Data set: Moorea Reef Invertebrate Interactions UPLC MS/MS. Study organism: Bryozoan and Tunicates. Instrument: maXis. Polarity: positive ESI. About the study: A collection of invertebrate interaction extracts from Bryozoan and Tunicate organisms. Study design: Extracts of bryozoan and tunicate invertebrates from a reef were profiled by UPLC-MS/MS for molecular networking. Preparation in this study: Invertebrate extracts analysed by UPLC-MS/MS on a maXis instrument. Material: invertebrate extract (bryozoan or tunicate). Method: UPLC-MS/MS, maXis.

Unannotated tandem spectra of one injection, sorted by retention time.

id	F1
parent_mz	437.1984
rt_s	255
Peak m/z  INTENSITY
133.0481  17.8
155.0957  20.0
186.9691  22.2
204.9678  21.7
206.0855  25.6
233.9329  34.4
240.9141  28.3
265.0674  23.9
277.8203  27.8
278.8889  34.4
282.1668  16.7
303.1194  17.8
303.8886  20.6
305.1937  21.1
306.8987  26.7
317.9016  24.4
331.2188  42.8
336.1209  20.6
336.6681  25.0
346.9031  28.3
350.8799  21.7
352.9171  22.8
358.7889  17.2
359.7805  47.2
360.8678  18.9
369.8704  25.0
374.8086  20.0
375.8077  16.7
376.9036  22.2
378.8657  21.7
382.8580  20.6
386.8535  20.6
388.8551  18.9
390.8383  21.7
417.8469  17.8
437.1940  100.0

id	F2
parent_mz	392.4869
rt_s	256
Peak m/z  INTENSITY
105.0765  39.8
115.0373  40.6
149.0250  96.7
156.8194  27.6
163.0293  34.2
169.0415  32.5
173.0892  50.4
174.0010  34.2
177.0868  38.2
182.9334  45.5
197.0973  27.6
197.9303  30.9
207.0964  60.2
230.0258  48.0
231.0178  79.7
232.0168  100.0
248.9352  41.5
252.1496  52.1
274.1657  30.9
288.0910  31.7
304.8705  35.8
307.8470  41.5
312.1754  33.3
316.8951  27.6
321.9464  29.3
323.9444  74.0
325.9305  30.1
328.3157  31.7
352.9020  36.6
356.3704  28.5
368.8916  39.8
371.8773  38.2
374.9058  29.3
389.9698  31.7
390.3571  30.9
390.3835  44.7

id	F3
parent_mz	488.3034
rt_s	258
Peak m/z  INTENSITY
104.1102  46.2
125.0705  44.1
184.0729  55.9
200.0146  53.8
218.8929  43.0
254.0922  65.6
260.0203  52.7
293.0168  38.7
296.2533  54.9
309.1672  49.5
310.3083  43.0
314.2096  42.0
317.1462  36.6
328.8489  50.5
335.8651  60.2
342.8449  48.4
343.1617  37.6
357.8923  49.5
360.3800  39.8
367.7613  39.8
368.8759  55.9
371.3784  46.2
374.8862  37.6
378.8787  42.0
378.9097  72.1
396.8611  53.8
407.0292  43.0
408.2661  38.7
413.2633  100.0
414.2761  37.6
424.1718  45.2
429.8395  47.3
433.0661  66.7
446.8586  35.5
450.8611  37.6
470.2928  36.6

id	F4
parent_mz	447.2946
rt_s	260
Peak m/z  INTENSITY
131.9786  22.5
155.0681  15.8
175.1070  22.5
187.0640  19.6
189.1235  20.6
201.1243  18.7
211.1122  15.3
239.1602  19.1
245.0308  18.2
255.1776  20.1
256.0457  22.0
259.0909  22.0
269.2313  15.3
276.8791  16.7
278.9647  26.3
284.0337  26.3
299.9069  19.1
300.1101  20.1
304.8874  21.5
305.1271  22.0
317.8762  34.4
318.9942  16.7
323.1104  25.4
331.8601  30.2
332.1863  18.7
337.2497  15.8
339.2672  14.8
349.9597  20.1
350.8681  15.8
364.9023  14.4
384.0062  16.7
392.8258  15.3
429.3240  16.7
441.2583  18.2
443.1530  19.1
447.2915  100.0

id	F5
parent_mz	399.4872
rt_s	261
Peak m/z  INTENSITY
102.0906  52.7
147.0724  38.7
147.1255  38.7
196.2017  51.6
197.0973  40.9
198.1315  48.4
206.8997  45.2
218.0961  57.0
221.0492  61.3
231.0161  100.0
232.0168  50.5
232.9995  59.1
239.0096  73.1
254.0921  67.7
266.1528  38.7
269.2182  52.7
278.9083  41.9
290.1706  36.5
292.1356  61.3
294.1720  53.8
295.1558  49.5
312.8465  63.4
312.8782  36.5
322.9066  37.6
323.1962  41.9
324.3880  37.6
325.9373  37.6
329.1699  40.9
333.4091  69.9
349.8666  37.6
351.8561  46.2
359.1010  60.2
379.8951  46.2
384.8914  41.9
391.9787  47.3
397.8482  51.6

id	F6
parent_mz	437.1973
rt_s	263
Peak m/z  INTENSITY
119.9591  22.0
137.0464  22.5
141.9583  15.2
157.0833  16.2
181.0871  23.6
208.7721  23.0
214.9470  21.5
222.9043  16.2
226.9581  23.6
271.2422  12.6
274.8805  13.6
298.8436  24.6
299.2047  10.5
313.9452  9.4
314.3894  15.2
317.9897  23.6
330.8537  13.1
331.2083  13.1
332.8828  26.2
334.8562  24.6
338.8827  18.3
345.8862  24.6
346.9598  8.9
350.8837  18.3
360.8445  13.1
369.0707  20.9
370.8841  16.2
374.8014  13.1
394.2463  11.5
394.8350  23.6
396.9245  12.6
414.8673  19.4
415.8685  23.6
416.8466  20.4
419.8856  14.1
437.1964  100.0

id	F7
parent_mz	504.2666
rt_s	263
Peak m/z  INTENSITY
137.0604  28.7
181.0389  17.5
182.1109  21.6
237.0702  25.7
245.1149  19.3
301.9012  28.7
308.8525  24.0
314.8551  24.0
324.2878  18.1
328.1639  17.5
332.1755  20.5
342.8781  21.1
364.0859  25.1
378.8129  23.4
391.8095  27.5
392.8574  18.1
392.8889  26.3
394.1357  19.9
411.3422  23.4
413.2767  24.6
414.2760  13.5
416.8426  21.6
426.8509  25.1
435.0592  18.7
437.2732  19.3
438.1846  18.1
438.8260  24.0
439.0093  21.6
439.0677  21.1
440.8240  18.1
442.2157  18.7
447.1313  14.6
449.1818  19.9
468.2308  14.0
488.2553  22.2
504.2642  100.0

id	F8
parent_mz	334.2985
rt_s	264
Peak m/z  INTENSITY
112.9943  61.5
131.0890  37.4
146.1142  49.4
150.9156  39.6
158.9384  42.8
182.8982  47.2
194.9528  38.5
198.0896  48.3
210.2291  43.9
214.9120  41.7
218.9075  45.0
227.8969  8.8
228.2283  100.0
247.0025  43.9
251.0671  31.9
251.1049  36.3
253.8988  40.6
254.0922  57.1
257.9781  30.8
263.0922  42.8
272.2563  94.5
275.1873  51.7
286.2672  35.2
288.9218  45.0
289.1179  53.9
289.8319  18.7
290.7537  41.7
290.9029  43.9
294.9165  78.0
295.1622  18.7
296.9281  38.5
308.9049  29.7
316.2790  37.4
319.1648  22.0
331.2120  52.7

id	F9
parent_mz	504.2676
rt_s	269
Peak m/z  INTENSITY
46.9910  65.5
222.1122  37.7
267.0006  47.5
269.2249  57.4
270.9279  65.5
297.1099  67.2
302.8870  52.5
317.1286  44.3
329.8308  100.0
339.9565  54.1
342.8782  68.8
360.8749  60.7
362.8651  73.7
368.8990  65.5
370.0535  54.1
393.6543  32.8
394.8786  37.7
396.8414  36.1
398.0945  50.8
402.8509  63.9
405.0375  68.8
410.8625  37.7
416.8427  60.7
422.8090  52.5
425.1352  52.5
426.8347  72.1
428.8794  88.5
437.1819  55.7
441.8395  67.2
443.1491  44.3
444.8632  49.2
446.8539  36.1
456.8825  42.6
463.1919  47.5
481.7684  32.8
486.2316  80.3

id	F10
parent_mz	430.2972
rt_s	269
Peak m/z  INTENSITY
104.0595  48.7
107.0819  35.0
116.0741  45.3
135.0833  43.6
139.0585  48.7
162.0453  41.0
171.1190  43.6
185.1323  41.0
211.1499  30.8
217.1485  31.6
227.1590  29.1
235.1571  29.9
236.8958  41.0
243.1572  51.3
251.8810  29.9
254.0824  32.5
254.2449  31.6
257.2758  47.0
266.9486  35.9
268.2266  35.9
315.9078  27.3
316.9033  76.9
323.2321  35.0
332.2192  33.3
334.8563  32.5
348.9746  39.3
350.2018  27.3
361.3436  29.9
368.8760  36.7
371.8732  50.4
378.9175  29.1
385.0829  28.2
389.0076  29.9
391.1564  45.3
428.2700  40.2
428.3316  100.0

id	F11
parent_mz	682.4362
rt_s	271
Peak m/z  INTENSITY
244.9907  13.8
268.2258  13.8
278.1385  3.0
356.8925  8.9
360.8752  7.6
365.1650  9.9
408.7530  8.9
416.1408  10.9
434.3921  3.9
436.2055  10.9
436.9910  10.2
437.1928  100.0
437.3237  10.5
438.1992  47.0
438.4432  2.6
439.1978  8.6
481.2668  10.9
492.7887  10.5
532.2529  11.8
550.2478  13.5
552.8589  15.1
558.7720  14.5
564.7684  16.4
570.2742  7.9
584.1364  8.6
588.2296  5.9
590.6585  11.2
621.9855  8.6
642.9835  14.5
672.3102  8.6
677.2392  8.2
679.4564  4.6
680.4418  7.6

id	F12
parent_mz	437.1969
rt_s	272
Peak m/z  INTENSITY
119.0675  84.9
142.9436  96.2
158.9411  75.5
187.1050  79.2
192.0039  77.3
227.0422  60.3
256.9443  77.3
263.0602  75.5
275.0391  54.7
277.0979  81.1
282.9122  79.2
283.8262  100.0
286.8399  83.0
291.1543  88.7
294.9712  73.6
301.2867  73.6
302.8837  88.7
303.1226  83.0
309.2129  58.5
310.8730  84.9
313.1390  88.7
325.9449  60.3
328.1210  90.5
332.1686  64.1
334.8602  56.6
337.2119  69.8
340.8778  69.8
342.9152  58.5
352.8683  58.5
362.8804  62.2
373.0902  83.0
376.8145  84.9
377.1659  60.3
378.8674  79.2
398.8729  67.9
434.3796  56.6
